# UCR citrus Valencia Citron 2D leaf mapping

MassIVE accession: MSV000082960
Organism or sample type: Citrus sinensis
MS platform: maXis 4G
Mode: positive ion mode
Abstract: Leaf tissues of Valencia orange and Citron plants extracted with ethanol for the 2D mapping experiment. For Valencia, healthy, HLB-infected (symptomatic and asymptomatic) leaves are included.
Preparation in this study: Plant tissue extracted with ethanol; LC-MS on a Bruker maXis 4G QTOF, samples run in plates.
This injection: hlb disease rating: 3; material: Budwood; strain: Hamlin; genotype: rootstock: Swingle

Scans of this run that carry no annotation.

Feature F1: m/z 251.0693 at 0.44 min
251.072 (100.0%)
171.000 (14.0%)
209.046 (13.3%)
230.948 (13.3%)
218.998 (12.0%)
145.050 (10.3%)
163.033 (9.0%)
220.000 (8.6%)
222.977 (8.0%)
155.031 (7.6%)
163.054 (7.6%)
226.955 (7.3%)
129.980 (7.0%)
204.095 (7.0%)

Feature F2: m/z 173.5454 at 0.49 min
171.041 (100.0%)
162.036 (27.7%)
150.015 (15.9%)
170.048 (14.6%)
142.984 (11.1%)
151.024 (10.4%)
161.008 (10.0%)
171.221 (9.3%)
132.005 (9.1%)
158.997 (7.5%)
171.086 (6.9%)
81.033 (6.6%)
119.022 (6.4%)
133.985 (6.2%)

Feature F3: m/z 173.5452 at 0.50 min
171.043 (100.0%)
104.017 (7.8%)
170.044 (7.8%)
122.022 (6.8%)
127.031 (6.8%)
148.038 (6.6%)
163.040 (6.6%)
159.000 (6.4%)
150.013 (5.2%)
112.991 (5.0%)
162.001 (5.0%)
96.980 (4.8%)
169.031 (4.8%)
167.085 (4.6%)

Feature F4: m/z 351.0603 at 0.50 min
351.062 (100.0%)
349.138 (63.5%)
203.023 (49.6%)
323.067 (33.5%)
221.037 (31.5%)
245.047 (21.2%)
305.058 (21.2%)
179.020 (19.2%)
185.014 (18.8%)
345.876 (18.1%)
263.036 (16.9%)
313.030 (15.0%)
151.098 (12.7%)
178.950 (12.7%)

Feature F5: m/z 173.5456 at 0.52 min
171.041 (100.0%)
150.013 (13.0%)
84.958 (12.4%)
158.999 (10.7%)
133.977 (8.2%)
157.052 (8.2%)
132.029 (7.4%)
152.156 (7.4%)
115.042 (6.7%)
139.035 (6.7%)
127.037 (6.5%)
128.023 (6.5%)
156.975 (6.5%)
137.021 (6.3%)

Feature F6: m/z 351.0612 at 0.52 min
351.062 (100.0%)
203.023 (76.7%)
341.076 (52.7%)
221.036 (35.0%)
148.081 (24.3%)
263.048 (20.4%)
143.003 (18.9%)
349.134 (18.3%)
124.994 (17.7%)
323.062 (17.7%)
293.061 (12.6%)
342.090 (11.7%)
245.040 (10.8%)
161.011 (10.5%)

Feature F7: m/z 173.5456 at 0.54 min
171.041 (100.0%)
162.038 (36.8%)
119.020 (11.2%)
127.033 (11.2%)
128.023 (10.1%)
153.029 (7.5%)
170.048 (7.5%)
115.007 (6.8%)
150.016 (6.8%)
162.188 (6.1%)
162.006 (5.6%)
84.956 (5.5%)
98.015 (5.5%)
124.964 (5.5%)

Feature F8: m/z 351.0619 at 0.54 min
351.063 (100.0%)
203.024 (72.3%)
341.077 (52.2%)
185.017 (40.1%)
221.032 (34.7%)
161.009 (29.9%)
263.035 (28.8%)
349.143 (26.3%)
310.136 (22.6%)
124.991 (22.3%)
289.097 (21.2%)
203.002 (17.2%)
219.022 (16.4%)
305.059 (14.6%)

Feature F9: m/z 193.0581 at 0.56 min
171.042 (100.0%)
162.038 (12.2%)
170.039 (7.0%)
174.055 (5.8%)
137.028 (5.5%)
120.011 (4.6%)
158.990 (4.5%)
179.052 (4.3%)
159.082 (4.2%)
113.026 (4.0%)
87.045 (3.3%)
145.054 (2.5%)
169.951 (2.5%)
181.018 (2.5%)

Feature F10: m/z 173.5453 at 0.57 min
171.041 (100.0%)
162.041 (15.9%)
130.040 (6.5%)
128.024 (5.9%)
99.980 (5.0%)
98.031 (4.5%)
161.013 (4.5%)
133.016 (4.2%)
149.039 (4.2%)
158.996 (4.0%)
84.962 (3.8%)
144.997 (3.8%)
172.040 (3.8%)
132.028 (3.7%)

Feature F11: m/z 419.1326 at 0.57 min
145.049 (100.0%)
409.100 (78.0%)
286.085 (59.8%)
203.024 (42.2%)
323.060 (36.1%)
85.027 (32.3%)
221.032 (31.6%)
127.041 (30.3%)
275.030 (29.4%)
263.040 (28.8%)
234.071 (27.1%)
97.028 (24.3%)
341.077 (23.6%)
171.010 (20.4%)

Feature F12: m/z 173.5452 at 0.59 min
171.042 (100.0%)
133.019 (11.1%)
156.962 (9.9%)
161.015 (9.7%)
150.012 (8.4%)
145.052 (8.2%)
139.036 (6.9%)
119.021 (6.5%)
128.024 (6.5%)
128.991 (6.3%)
132.001 (6.3%)
98.975 (5.9%)
114.055 (5.7%)
115.001 (5.7%)

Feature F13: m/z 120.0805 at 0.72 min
120.082 (100.0%)
96.995 (10.0%)
78.983 (9.4%)
106.029 (7.3%)

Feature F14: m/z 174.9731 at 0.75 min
174.972 (100.0%)
156.963 (13.2%)
106.990 (9.6%)
147.017 (8.1%)
140.041 (7.5%)
158.005 (6.8%)
138.953 (6.0%)
170.960 (4.7%)
139.078 (3.6%)

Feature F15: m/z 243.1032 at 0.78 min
243.105 (100.0%)
189.058 (88.7%)
201.054 (26.3%)
131.047 (23.9%)
203.073 (16.9%)
173.057 (16.4%)
167.206 (13.1%)
155.083 (11.7%)
177.006 (11.7%)
218.960 (10.8%)
167.066 (10.3%)
229.088 (10.3%)
200.855 (9.9%)
231.993 (9.4%)

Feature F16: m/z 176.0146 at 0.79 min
156.961 (100.0%)
150.016 (91.7%)
158.005 (54.6%)
136.978 (28.9%)
84.957 (27.8%)
158.965 (27.8%)
125.004 (22.7%)
162.038 (21.6%)
119.050 (18.5%)
165.996 (18.5%)
164.011 (17.5%)
170.956 (12.4%)

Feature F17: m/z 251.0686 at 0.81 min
251.071 (100.0%)
234.939 (10.4%)
198.915 (6.4%)
235.942 (6.4%)
210.958 (5.8%)
180.946 (5.5%)
216.947 (5.5%)
209.956 (5.1%)
200.953 (4.8%)
247.925 (4.6%)
207.993 (4.2%)
139.039 (4.1%)
178.895 (4.1%)
195.062 (4.1%)

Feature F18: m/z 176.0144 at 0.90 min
158.006 (100.0%)
150.021 (89.7%)
127.039 (55.2%)
128.954 (51.7%)
130.069 (46.6%)
170.048 (44.8%)
132.006 (43.1%)
125.000 (36.2%)
134.939 (34.5%)
156.962 (22.4%)
166.016 (20.7%)

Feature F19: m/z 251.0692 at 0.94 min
251.071 (100.0%)
234.950 (27.7%)
198.934 (21.0%)
216.937 (13.3%)
237.943 (10.7%)
127.038 (9.6%)
203.082 (9.2%)
136.061 (8.5%)
152.958 (8.5%)
245.975 (6.6%)
227.961 (6.3%)
230.989 (5.9%)

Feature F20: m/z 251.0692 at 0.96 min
251.071 (100.0%)
234.950 (48.4%)
136.061 (28.0%)
116.985 (11.8%)
133.034 (11.0%)
208.921 (11.0%)
173.985 (10.6%)
193.072 (9.8%)
235.085 (9.4%)
140.977 (9.1%)
235.951 (9.1%)
187.082 (8.7%)
198.913 (8.7%)
84.959 (7.1%)

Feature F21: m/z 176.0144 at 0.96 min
150.014 (100.0%)
152.032 (51.6%)
156.963 (43.8%)
125.002 (40.6%)
134.940 (39.1%)
164.978 (39.1%)
164.097 (31.2%)
120.981 (28.1%)
147.040 (26.6%)
158.002 (18.8%)

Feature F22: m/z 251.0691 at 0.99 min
234.956 (100.0%)
216.933 (50.0%)
92.035 (25.3%)
209.031 (22.7%)
219.053 (22.1%)
211.068 (21.4%)
234.919 (20.8%)
232.981 (20.1%)
193.006 (18.8%)
198.927 (18.8%)
209.961 (16.9%)
236.018 (16.9%)
151.052 (16.2%)
155.000 (16.2%)

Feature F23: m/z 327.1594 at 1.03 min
285.118 (100.0%)
227.070 (70.2%)
127.041 (66.1%)
259.098 (61.1%)
239.073 (52.9%)
163.060 (43.8%)
85.025 (43.0%)
241.055 (42.2%)
297.114 (34.7%)
145.056 (28.1%)
298.118 (26.5%)
177.054 (25.6%)
183.081 (25.6%)
229.070 (24.8%)

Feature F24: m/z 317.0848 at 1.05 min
317.084 (100.0%)
149.059 (30.5%)
195.066 (14.7%)
295.054 (13.6%)
273.070 (11.2%)
277.216 (9.8%)
154.990 (9.3%)
274.057 (9.3%)
315.113 (9.0%)
203.161 (8.7%)
302.041 (8.7%)
137.017 (8.2%)
88.080 (7.9%)
259.098 (7.9%)

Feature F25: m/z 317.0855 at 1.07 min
317.087 (100.0%)
149.060 (32.1%)
295.053 (13.9%)
153.058 (12.3%)
288.096 (10.0%)
310.901 (8.4%)
139.095 (8.0%)
188.896 (8.0%)
296.062 (7.7%)
146.049 (7.3%)
261.026 (6.8%)
88.077 (6.4%)
295.019 (6.1%)
286.926 (5.9%)

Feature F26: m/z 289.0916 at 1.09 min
289.091 (100.0%)
229.081 (15.9%)
243.045 (13.1%)
251.076 (10.2%)
272.907 (9.9%)
166.009 (9.7%)
270.939 (9.4%)
285.015 (9.1%)
159.041 (8.8%)
192.065 (8.8%)
199.965 (8.5%)
269.061 (8.5%)
83.082 (8.2%)
168.975 (8.2%)

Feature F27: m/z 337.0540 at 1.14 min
337.054 (100.0%)
319.040 (3.8%)
197.085 (1.2%)
187.028 (1.2%)
105.032 (1.0%)
155.070 (1.0%)
191.061 (1.0%)
278.194 (1.0%)
328.657 (0.9%)
253.980 (0.9%)
127.040 (0.8%)
243.951 (0.8%)
177.054 (0.8%)
197.007 (0.8%)

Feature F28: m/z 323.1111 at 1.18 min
323.114 (100.0%)
281.076 (61.5%)
234.115 (41.5%)
177.055 (38.1%)
145.029 (22.6%)
235.116 (18.9%)
305.188 (17.7%)
321.130 (13.2%)
251.143 (12.4%)
105.030 (12.1%)
159.001 (11.7%)
321.024 (11.7%)
267.140 (11.3%)
161.048 (10.9%)

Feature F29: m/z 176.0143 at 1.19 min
158.001 (100.0%)
156.964 (74.6%)
157.012 (63.5%)
127.016 (60.3%)
150.017 (60.3%)
111.011 (55.6%)
119.016 (54.0%)
151.017 (47.6%)
125.002 (44.5%)
138.957 (42.9%)
84.960 (38.1%)
134.942 (38.1%)
87.045 (36.5%)
131.051 (34.9%)

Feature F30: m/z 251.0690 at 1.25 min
251.071 (100.0%)
234.948 (16.4%)
163.039 (11.2%)
247.921 (7.9%)
202.063 (7.0%)
115.038 (6.8%)
144.105 (6.8%)
190.052 (6.5%)
212.968 (6.5%)
167.029 (6.1%)
179.019 (6.1%)
203.938 (6.1%)
234.907 (6.1%)
135.044 (5.8%)

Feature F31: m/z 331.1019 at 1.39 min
331.104 (100.0%)
105.032 (22.5%)
285.010 (15.8%)
297.063 (14.5%)
150.066 (12.9%)
248.986 (11.5%)
206.981 (10.7%)
165.038 (9.6%)
308.029 (9.4%)
151.111 (8.6%)
286.053 (8.0%)
315.074 (8.0%)
279.113 (7.8%)
91.056 (7.5%)

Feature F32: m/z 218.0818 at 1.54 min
218.083 (100.0%)
105.033 (28.6%)
208.049 (15.2%)
205.055 (13.4%)
171.047 (9.5%)
173.081 (9.5%)
200.070 (9.1%)
84.959 (8.9%)
195.048 (6.7%)
156.981 (6.1%)
158.997 (5.9%)
172.067 (5.9%)
133.034 (5.8%)
149.042 (5.6%)

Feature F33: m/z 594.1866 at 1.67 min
207.066 (100.0%)
369.120 (39.4%)
175.041 (20.8%)
337.104 (19.6%)
594.188 (18.7%)
208.071 (15.6%)
338.107 (7.6%)
177.054 (6.5%)
591.203 (5.6%)
370.113 (5.4%)
225.080 (5.3%)
351.109 (4.8%)
219.018 (4.7%)
287.047 (4.7%)

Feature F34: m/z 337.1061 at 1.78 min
337.107 (100.0%)
315.109 (11.6%)
163.151 (10.6%)
117.037 (8.6%)
214.980 (8.4%)
248.989 (8.4%)
215.106 (7.9%)
323.045 (7.9%)
177.052 (7.4%)
201.046 (7.1%)
312.936 (7.1%)
335.204 (7.1%)
217.091 (6.9%)
215.013 (6.7%)

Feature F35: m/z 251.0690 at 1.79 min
251.070 (100.0%)
104.036 (33.8%)
234.949 (29.5%)
192.065 (19.4%)
234.076 (17.8%)
239.095 (17.2%)
146.054 (14.1%)
131.047 (12.9%)
177.061 (12.9%)
223.962 (12.6%)
229.998 (12.6%)
216.038 (10.8%)
220.061 (10.5%)
229.104 (10.5%)

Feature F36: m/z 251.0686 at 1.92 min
234.955 (100.0%)
116.990 (97.6%)
119.053 (78.0%)
128.983 (78.0%)
105.050 (75.6%)
231.074 (65.8%)
209.036 (63.4%)
217.028 (63.4%)
87.046 (60.9%)
97.029 (60.9%)
183.142 (60.9%)
161.067 (58.5%)
212.074 (58.5%)
219.024 (58.5%)

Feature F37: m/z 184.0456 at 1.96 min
159.969 (100.0%)
97.969 (68.5%)
141.959 (45.1%)
113.964 (44.2%)
131.977 (29.6%)
161.042 (28.1%)
133.979 (25.2%)
133.043 (20.4%)
128.037 (15.5%)
150.961 (13.6%)
154.048 (12.6%)
174.983 (12.6%)
182.049 (12.6%)
177.969 (12.1%)

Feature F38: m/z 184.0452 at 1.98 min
159.969 (100.0%)
184.047 (43.3%)
177.975 (35.0%)
141.961 (28.3%)
142.981 (27.8%)
113.963 (19.4%)
172.966 (19.4%)
170.042 (18.9%)
182.048 (17.2%)
146.053 (16.7%)
98.971 (15.6%)
114.094 (15.6%)
115.980 (15.6%)
161.047 (15.6%)

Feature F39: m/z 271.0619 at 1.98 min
120.081 (100.0%)
271.061 (60.2%)
206.083 (46.5%)
252.090 (27.0%)
238.080 (25.2%)
240.056 (24.3%)
256.135 (23.6%)
166.085 (19.9%)
188.072 (18.2%)
202.088 (14.2%)
239.083 (13.9%)
167.090 (13.2%)
121.085 (11.8%)
253.092 (11.5%)

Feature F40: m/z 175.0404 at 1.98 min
91.054 (100.0%)
175.043 (71.1%)
155.029 (45.8%)
117.032 (42.2%)
151.016 (42.2%)
130.038 (39.8%)
164.040 (38.5%)
120.085 (33.7%)
133.032 (33.7%)
173.039 (33.7%)
136.034 (32.5%)
161.037 (32.5%)
140.029 (31.3%)
149.002 (28.9%)

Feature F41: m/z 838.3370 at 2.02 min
838.331 (100.0%)
208.073 (14.4%)
179.092 (13.4%)
810.343 (12.2%)
377.085 (10.3%)
811.913 (10.0%)
355.109 (9.3%)
459.185 (9.1%)
544.115 (8.6%)
802.322 (8.6%)
811.334 (8.6%)
225.097 (8.4%)
257.142 (8.4%)
569.203 (8.4%)

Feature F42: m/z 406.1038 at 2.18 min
406.106 (100.0%)
377.058 (28.9%)
334.079 (18.1%)
138.067 (12.9%)
303.091 (11.2%)
85.028 (9.8%)
329.110 (9.8%)
395.073 (9.6%)
261.045 (9.4%)
271.100 (9.1%)
274.140 (8.9%)
323.060 (8.9%)
333.079 (8.3%)
226.021 (7.9%)

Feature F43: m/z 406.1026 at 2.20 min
406.105 (100.0%)
229.086 (17.9%)
303.089 (16.6%)
333.078 (16.1%)
272.081 (12.7%)
298.056 (12.7%)
355.105 (12.7%)
386.051 (12.7%)
345.040 (11.7%)
339.399 (11.1%)
395.063 (10.6%)
168.987 (10.4%)
267.062 (10.4%)
250.988 (9.8%)

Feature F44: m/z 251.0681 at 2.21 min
251.069 (100.0%)
233.059 (16.6%)
174.954 (13.1%)
199.075 (13.1%)
146.043 (12.0%)
93.070 (11.0%)
191.941 (11.0%)
150.968 (10.6%)
180.036 (10.6%)
225.146 (10.6%)
241.931 (9.9%)
249.110 (9.9%)
229.082 (9.5%)
184.973 (8.8%)

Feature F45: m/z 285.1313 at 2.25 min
285.132 (100.0%)
244.938 (12.7%)
252.076 (6.6%)
220.993 (5.0%)
149.092 (4.6%)
262.948 (4.6%)
173.010 (4.4%)
135.083 (4.3%)
182.062 (4.2%)
147.083 (4.0%)
140.984 (3.9%)
234.948 (3.9%)
250.051 (3.9%)
237.007 (3.6%)

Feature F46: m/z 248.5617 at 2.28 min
151.039 (100.0%)
237.053 (29.7%)
246.060 (29.6%)
203.021 (22.4%)
221.034 (15.8%)
179.026 (11.0%)
124.994 (8.1%)
161.010 (7.9%)
98.974 (6.3%)
177.009 (5.3%)
175.042 (4.9%)
184.872 (4.3%)
185.014 (4.1%)
143.000 (4.0%)

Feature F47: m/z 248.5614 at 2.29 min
151.039 (100.0%)
237.054 (23.4%)
203.025 (18.4%)
221.035 (11.6%)
246.057 (9.3%)
161.013 (8.4%)
143.003 (7.5%)
124.992 (7.0%)
185.015 (6.6%)
158.995 (6.0%)
245.033 (5.2%)
152.042 (5.1%)
179.020 (5.1%)
177.006 (4.9%)

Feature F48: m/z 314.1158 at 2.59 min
149.059 (100.0%)
296.125 (29.1%)
147.046 (23.6%)
137.063 (20.7%)
253.066 (16.3%)
305.101 (16.3%)
289.113 (15.8%)
213.141 (14.8%)
264.105 (14.8%)
189.997 (14.3%)
248.899 (14.3%)
274.093 (13.8%)
297.923 (13.8%)
100.025 (12.8%)

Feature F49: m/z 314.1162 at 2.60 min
149.059 (100.0%)
273.086 (32.5%)
312.184 (27.5%)
230.885 (21.0%)
99.044 (19.5%)
150.095 (17.5%)
144.032 (16.5%)
309.912 (15.0%)
189.020 (14.0%)
258.304 (14.0%)
229.083 (12.5%)
240.065 (12.5%)
255.097 (12.5%)
273.184 (12.5%)

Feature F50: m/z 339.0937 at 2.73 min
337.105 (100.0%)
177.055 (75.2%)
145.027 (29.9%)
281.069 (28.2%)
175.039 (19.6%)
263.053 (16.2%)
269.044 (15.9%)
143.004 (14.7%)
179.076 (14.7%)
161.016 (14.5%)
286.051 (14.5%)
149.051 (13.7%)
278.068 (13.5%)
295.052 (13.5%)

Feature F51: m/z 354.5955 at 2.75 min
343.089 (100.0%)
334.087 (66.7%)
303.088 (66.5%)
325.076 (46.8%)
153.017 (37.2%)
177.055 (36.5%)
201.058 (33.2%)
237.026 (26.9%)
344.084 (21.4%)
324.077 (18.1%)
261.051 (16.9%)
287.013 (15.1%)
189.006 (12.7%)
149.057 (12.1%)

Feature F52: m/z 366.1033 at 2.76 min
343.088 (100.0%)
207.066 (89.3%)
303.087 (69.3%)
334.082 (57.1%)
325.078 (53.2%)
175.040 (37.2%)
153.018 (31.3%)
177.055 (30.1%)
237.029 (11.7%)
85.028 (10.7%)
304.090 (10.1%)
351.104 (9.6%)
219.019 (8.9%)
147.043 (8.4%)

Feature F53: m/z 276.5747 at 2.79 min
207.066 (100.0%)
175.039 (59.9%)
203.024 (34.5%)
256.062 (30.7%)
265.067 (29.2%)
147.045 (25.2%)
222.050 (24.7%)
221.033 (21.6%)
119.049 (20.2%)
179.024 (17.9%)
231.057 (17.1%)
124.990 (15.7%)
161.014 (15.3%)
185.014 (13.4%)

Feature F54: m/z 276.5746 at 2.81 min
256.061 (100.0%)
207.067 (97.4%)
175.039 (87.6%)
222.049 (64.0%)
234.955 (63.3%)
265.064 (54.9%)
221.035 (36.7%)
161.011 (30.8%)
263.055 (28.2%)
252.961 (25.0%)
147.045 (22.4%)
203.024 (22.1%)
185.010 (20.1%)
143.002 (18.8%)

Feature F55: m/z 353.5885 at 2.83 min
301.070 (100.0%)
167.071 (99.0%)
302.078 (37.4%)
349.033 (28.0%)
305.079 (25.6%)
191.027 (20.4%)
149.014 (19.9%)
85.039 (18.9%)
324.089 (18.5%)
237.032 (18.0%)
170.946 (17.5%)
283.077 (17.5%)
295.085 (17.1%)
331.022 (17.1%)

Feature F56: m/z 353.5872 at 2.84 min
337.105 (100.0%)
210.152 (81.4%)
349.063 (81.4%)
286.047 (78.0%)
345.117 (74.6%)
188.990 (71.2%)
131.955 (67.8%)
132.060 (64.4%)
209.166 (59.3%)
269.055 (59.3%)
164.143 (57.6%)
177.009 (57.6%)
127.072 (54.3%)
343.092 (54.3%)

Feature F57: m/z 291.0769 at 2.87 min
222.030 (100.0%)
204.019 (58.9%)
251.069 (22.0%)
140.003 (19.1%)
229.089 (17.6%)
176.026 (13.8%)
201.056 (13.0%)
186.017 (10.1%)
274.068 (10.1%)
266.101 (9.9%)
165.068 (9.4%)
189.062 (9.0%)
245.044 (9.0%)
234.082 (8.8%)

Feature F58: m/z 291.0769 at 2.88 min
222.031 (100.0%)
204.021 (52.3%)
140.003 (41.3%)
269.083 (39.0%)
158.015 (36.7%)
251.076 (36.4%)
176.032 (19.3%)
240.040 (18.2%)
222.068 (17.8%)
211.064 (17.4%)
257.070 (16.3%)
201.059 (15.1%)
110.103 (14.8%)
256.061 (12.9%)

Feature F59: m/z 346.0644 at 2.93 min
346.065 (100.0%)
332.053 (65.7%)
324.064 (47.6%)
241.039 (38.5%)
137.064 (33.1%)
143.002 (31.3%)
333.067 (30.7%)
157.021 (28.3%)
201.007 (27.7%)
182.058 (27.1%)
304.071 (24.1%)
187.026 (22.3%)
319.117 (21.7%)
328.848 (21.1%)

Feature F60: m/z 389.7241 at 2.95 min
389.722 (100.0%)
354.205 (13.0%)
375.728 (10.5%)
376.228 (7.4%)
86.099 (5.4%)
340.205 (5.1%)
340.711 (4.9%)
159.095 (4.8%)
254.162 (4.7%)
381.209 (4.1%)
353.715 (4.0%)
185.104 (4.0%)
375.669 (3.5%)
381.702 (3.4%)

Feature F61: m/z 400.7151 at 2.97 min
400.715 (100.0%)
385.105 (12.7%)
153.054 (11.7%)
339.087 (9.9%)
152.076 (9.6%)
229.051 (6.4%)
349.069 (6.0%)
389.726 (6.0%)
177.055 (5.6%)
354.204 (5.6%)
377.096 (5.6%)
117.069 (5.4%)
151.034 (5.4%)
270.195 (5.2%)

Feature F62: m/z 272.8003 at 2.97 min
272.801 (100.0%)
130.065 (60.3%)
131.067 (8.8%)
234.953 (5.4%)
244.098 (5.0%)
103.041 (4.4%)
181.198 (4.2%)
252.131 (4.2%)
120.027 (4.0%)
249.074 (3.9%)
135.120 (3.8%)
225.105 (3.8%)
237.086 (3.8%)
253.109 (3.7%)

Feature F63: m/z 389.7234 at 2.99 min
389.723 (100.0%)
354.204 (14.1%)
86.096 (11.4%)
340.204 (8.6%)
161.097 (7.5%)
207.102 (7.5%)
353.716 (7.4%)
349.143 (7.0%)
169.098 (6.2%)
375.720 (6.2%)
354.704 (5.7%)
165.091 (5.6%)
376.228 (5.4%)
370.116 (5.0%)

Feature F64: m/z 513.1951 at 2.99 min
513.198 (100.0%)
427.158 (80.8%)
265.106 (10.7%)
511.183 (10.2%)
137.059 (9.2%)
468.071 (8.3%)
165.098 (7.9%)
368.138 (7.9%)
259.097 (7.7%)
446.858 (7.7%)
428.164 (7.5%)
167.080 (7.3%)
355.118 (7.1%)
373.984 (7.1%)

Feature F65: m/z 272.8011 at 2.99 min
272.801 (100.0%)
130.064 (33.4%)
229.085 (24.7%)
234.956 (18.0%)
263.107 (13.3%)
177.010 (11.7%)
249.093 (11.4%)
131.072 (10.9%)
219.021 (10.9%)
187.048 (9.3%)
160.884 (9.0%)
175.996 (8.8%)
185.040 (8.5%)
265.112 (8.2%)

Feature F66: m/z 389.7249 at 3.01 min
354.200 (100.0%)
340.708 (79.4%)
254.162 (77.8%)
175.043 (76.2%)
375.729 (71.4%)
190.054 (69.8%)
287.039 (68.3%)
339.129 (63.5%)
338.120 (57.1%)
235.106 (55.5%)
177.058 (54.0%)
259.061 (54.0%)
315.112 (54.0%)
336.917 (54.0%)

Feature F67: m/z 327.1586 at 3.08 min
271.098 (100.0%)
285.116 (83.8%)
211.078 (59.6%)
297.107 (57.6%)
239.075 (41.4%)
274.105 (41.4%)
217.043 (36.4%)
318.136 (34.3%)
259.106 (33.3%)
164.113 (31.3%)
166.055 (31.3%)
188.048 (31.3%)
325.124 (29.3%)
134.073 (28.3%)

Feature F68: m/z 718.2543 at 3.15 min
209.081 (100.0%)
387.145 (57.3%)
191.071 (43.3%)
137.061 (17.5%)
388.146 (17.0%)
151.041 (14.5%)
417.161 (14.5%)
177.055 (12.6%)
181.051 (11.7%)
210.082 (9.0%)
223.045 (8.1%)
277.081 (7.4%)
330.108 (6.6%)
716.316 (6.3%)

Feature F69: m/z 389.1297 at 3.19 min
337.107 (100.0%)
222.063 (63.9%)
213.063 (56.5%)
285.087 (53.7%)
219.014 (34.3%)
256.073 (32.4%)
328.105 (28.7%)
307.086 (28.2%)
255.066 (27.8%)
276.077 (23.6%)
274.098 (23.1%)
349.139 (20.8%)
387.091 (20.8%)
337.076 (20.4%)

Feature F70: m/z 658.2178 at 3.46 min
635.199 (100.0%)
485.185 (81.7%)
636.204 (33.8%)
589.191 (28.8%)
467.170 (25.5%)
337.105 (19.8%)
449.163 (19.2%)
389.167 (16.3%)
590.201 (15.9%)
493.174 (13.1%)
486.194 (12.7%)
607.212 (11.6%)
617.189 (10.1%)
511.170 (8.8%)

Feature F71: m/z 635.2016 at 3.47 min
337.107 (100.0%)
635.202 (83.3%)
355.122 (72.6%)
485.185 (61.1%)
517.179 (46.0%)
325.109 (43.3%)
307.100 (30.2%)
589.205 (30.2%)
319.096 (29.0%)
331.084 (27.8%)
633.218 (25.8%)
389.138 (25.4%)
371.151 (25.0%)
339.131 (22.2%)

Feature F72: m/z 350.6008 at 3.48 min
315.082 (100.0%)
272.064 (34.7%)
325.108 (31.2%)
281.069 (27.9%)
203.023 (20.1%)
307.099 (17.2%)
179.017 (14.8%)
98.975 (14.3%)
221.033 (12.2%)
324.084 (11.3%)
287.071 (11.2%)
265.086 (10.2%)
278.061 (9.9%)
137.058 (8.7%)

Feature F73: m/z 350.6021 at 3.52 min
315.082 (100.0%)
325.104 (46.1%)
272.068 (27.2%)
158.998 (22.9%)
321.087 (19.9%)
263.055 (19.0%)
281.077 (18.2%)
124.994 (14.5%)
324.090 (14.5%)
349.062 (13.7%)
209.047 (12.2%)
265.082 (11.7%)
177.010 (11.5%)
177.056 (11.5%)

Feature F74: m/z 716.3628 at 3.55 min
716.361 (100.0%)
714.382 (14.0%)
698.344 (9.5%)
351.168 (7.6%)
369.175 (7.1%)
207.066 (6.2%)
197.130 (4.7%)
454.269 (4.7%)
629.328 (4.7%)
272.125 (4.4%)
236.103 (3.9%)
167.080 (3.8%)
177.062 (3.6%)
464.255 (3.4%)

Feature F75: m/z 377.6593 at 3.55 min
377.660 (100.0%)
368.652 (12.5%)
362.652 (8.2%)
369.153 (6.9%)
354.652 (5.9%)
197.061 (5.2%)
353.677 (4.2%)
371.158 (3.6%)
363.167 (3.6%)
262.031 (3.5%)
277.113 (3.4%)
129.006 (3.4%)
376.121 (3.4%)
355.163 (3.0%)

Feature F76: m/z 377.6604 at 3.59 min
377.660 (100.0%)
368.652 (12.6%)
363.159 (6.3%)
360.151 (5.7%)
191.077 (4.5%)
369.145 (4.4%)
369.662 (4.2%)
178.072 (3.6%)
354.653 (3.6%)
355.163 (3.5%)
359.652 (3.5%)
300.139 (3.1%)
324.658 (2.9%)
370.664 (2.9%)

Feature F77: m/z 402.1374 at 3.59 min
269.086 (100.0%)
105.033 (42.0%)
278.092 (41.7%)
350.116 (40.9%)
184.058 (29.7%)
307.090 (28.3%)
235.076 (27.4%)
320.105 (24.4%)
238.067 (23.0%)
226.068 (18.5%)
298.096 (17.7%)
277.070 (17.1%)
268.079 (16.2%)
321.114 (15.7%)

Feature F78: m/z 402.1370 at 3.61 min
269.090 (100.0%)
235.079 (50.3%)
105.033 (41.2%)
350.116 (37.7%)
226.071 (26.2%)
268.082 (23.8%)
298.100 (21.4%)
207.065 (21.1%)
316.100 (20.8%)
351.123 (18.4%)
278.036 (18.0%)
325.107 (18.0%)
335.150 (16.7%)
339.085 (16.7%)

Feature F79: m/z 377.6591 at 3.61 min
377.657 (100.0%)
348.680 (11.1%)
354.894 (10.9%)
355.161 (9.7%)
340.395 (9.4%)
368.655 (9.4%)
165.072 (8.9%)
261.054 (8.7%)
347.669 (8.7%)
202.998 (8.5%)
325.087 (7.7%)
340.653 (7.7%)
294.092 (7.2%)
361.157 (7.2%)

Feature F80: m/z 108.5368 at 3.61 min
98.513 (100.0%)
87.007 (52.8%)
79.499 (8.5%)
95.504 (6.0%)
87.229 (3.9%)

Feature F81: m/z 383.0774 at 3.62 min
105.033 (100.0%)
313.145 (18.1%)
106.038 (17.8%)
383.083 (16.6%)
350.852 (10.7%)
261.185 (10.4%)
246.060 (9.8%)
275.087 (9.8%)
342.078 (9.8%)
361.940 (9.8%)
250.080 (9.5%)
244.932 (8.9%)
150.060 (8.6%)
193.028 (8.6%)

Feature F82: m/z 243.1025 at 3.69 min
243.106 (100.0%)
189.055 (45.3%)
131.051 (27.3%)
194.051 (16.2%)
135.085 (15.0%)
159.034 (14.1%)
213.053 (13.7%)
199.039 (13.2%)
219.076 (13.2%)
129.071 (12.8%)
202.061 (12.0%)
176.982 (11.5%)
206.074 (11.5%)
160.969 (10.7%)

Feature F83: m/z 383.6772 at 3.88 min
383.677 (100.0%)
374.672 (12.5%)
375.172 (6.1%)
368.668 (3.5%)
369.680 (3.3%)
369.172 (2.0%)
370.177 (1.8%)
360.675 (1.7%)
376.682 (1.4%)
354.673 (1.4%)
370.683 (1.0%)
375.670 (0.9%)
361.169 (0.9%)
178.073 (0.7%)

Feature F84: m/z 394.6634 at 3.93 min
279.143 (100.0%)
220.114 (13.7%)
288.148 (13.1%)
309.155 (13.1%)
313.133 (12.3%)
130.069 (11.6%)
331.045 (9.1%)
209.133 (8.9%)
282.068 (8.9%)
270.128 (8.7%)
365.154 (8.2%)
197.059 (7.8%)
145.018 (7.6%)
171.031 (7.6%)

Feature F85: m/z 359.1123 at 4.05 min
359.116 (100.0%)
344.084 (16.2%)
326.080 (14.0%)
298.085 (13.6%)
301.144 (12.7%)
162.069 (12.4%)
209.061 (11.1%)
130.097 (10.8%)
298.048 (10.8%)
330.058 (10.5%)
269.921 (9.8%)
342.293 (8.6%)
319.134 (8.3%)
163.084 (7.9%)

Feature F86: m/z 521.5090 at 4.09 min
507.501 (100.0%)
498.492 (27.9%)
508.000 (19.9%)
509.999 (19.3%)
474.735 (16.5%)
207.063 (14.2%)
403.143 (13.3%)
510.496 (12.3%)
260.104 (11.7%)
261.180 (11.7%)
499.657 (11.7%)
183.958 (11.4%)
365.069 (10.1%)
374.794 (10.1%)

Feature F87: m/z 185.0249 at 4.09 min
170.044 (100.0%)
133.981 (31.6%)
155.971 (20.1%)
161.032 (19.6%)
174.981 (19.1%)
179.050 (18.2%)
173.969 (16.7%)
84.950 (14.4%)
142.981 (14.4%)
135.103 (12.0%)
172.964 (12.0%)
149.030 (11.5%)
155.087 (11.0%)
115.978 (10.5%)

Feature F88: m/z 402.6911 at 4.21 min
402.690 (100.0%)
130.067 (13.4%)
353.168 (3.1%)
338.163 (3.1%)
388.694 (2.5%)
170.061 (2.3%)
339.161 (2.1%)
331.153 (1.8%)
360.185 (1.4%)
131.071 (1.3%)
389.196 (1.3%)
353.656 (1.1%)
247.129 (1.1%)
338.662 (0.9%)

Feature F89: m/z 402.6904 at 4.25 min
402.692 (100.0%)
130.067 (10.2%)
395.689 (2.0%)
389.192 (1.9%)
339.161 (1.7%)
355.164 (1.6%)
371.913 (1.5%)
332.152 (1.5%)
296.147 (1.3%)
388.699 (1.3%)
353.167 (1.3%)
262.125 (1.3%)
393.680 (1.3%)
131.071 (1.2%)

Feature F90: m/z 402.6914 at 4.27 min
402.691 (100.0%)
130.066 (21.2%)
170.062 (7.7%)
330.375 (7.2%)
270.101 (5.7%)
310.106 (5.3%)
105.034 (5.2%)
188.060 (5.2%)
287.064 (5.2%)
241.019 (4.6%)
371.127 (4.3%)
185.059 (4.0%)
299.137 (4.0%)
356.154 (4.0%)

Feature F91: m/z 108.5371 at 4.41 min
98.512 (100.0%)
96.010 (28.6%)
97.510 (13.7%)
89.508 (7.7%)
